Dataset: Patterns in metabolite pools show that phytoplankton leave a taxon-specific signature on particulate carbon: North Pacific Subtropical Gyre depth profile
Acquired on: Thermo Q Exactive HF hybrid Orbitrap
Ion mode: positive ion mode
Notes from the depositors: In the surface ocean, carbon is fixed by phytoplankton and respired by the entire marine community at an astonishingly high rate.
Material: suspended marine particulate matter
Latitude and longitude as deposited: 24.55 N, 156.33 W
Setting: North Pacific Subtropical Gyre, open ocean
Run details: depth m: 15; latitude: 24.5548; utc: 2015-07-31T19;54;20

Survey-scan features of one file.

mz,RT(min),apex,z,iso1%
294.145,1.19,1.3e5,-,-
187.094,1.19,4.6e4,-,-
239.103,1.20,1.5e5,-,-
285.647,1.20,8.8e4,-,-
154.072,1.20,5.6e4,-,-
345.166,1.20,4.6e4,-,-
171.063,1.20,4.4e4,-,-
180.052,1.20,3.0e5,-,-
198.062,1.20,2.8e5,-,-
322.188,1.20,2.6e5,1,18
181.060,1.20,2.1e5,-,-
303.105,1.20,1.5e5,-,-
204.050,1.20,1.3e5,-,-
262.008,1.20,9.7e4,-,-
265.122,1.20,4.9e4,-,-
203.139,1.21,2.4e5,-,-
214.058,1.21,1.2e5,-,-
123.056,1.21,4.6e5,-,-
109.029,1.21,3.8e5,-,-
99.045,1.21,3.6e5,-,-
135.102,1.21,3.2e5,-,-
105.004,1.21,3.2e5,-,-
115.039,1.21,2.7e5,-,-
145.050,1.21,2.6e5,-,-
151.097,1.21,2.5e5,-,-
113.060,1.21,2.5e5,-,-
182.136,1.21,2.5e5,-,-
124.040,1.21,2.4e5,-,-
156.014,1.21,1.8e5,-,-
230.085,1.21,1.4e5,-,-
159.011,1.21,1.4e5,-,-
97.029,1.21,1.3e5,-,-
170.027,1.21,1.3e5,-,-
120.981,1.21,1.3e5,-,-
141.091,1.21,1.2e5,-,-
115.076,1.21,1.2e5,-,-
226.053,1.21,1.2e5,-,-
109.102,1.21,1.1e5,-,-
155.107,1.21,9.9e4,-,-
139.076,1.21,9.5e4,-,-
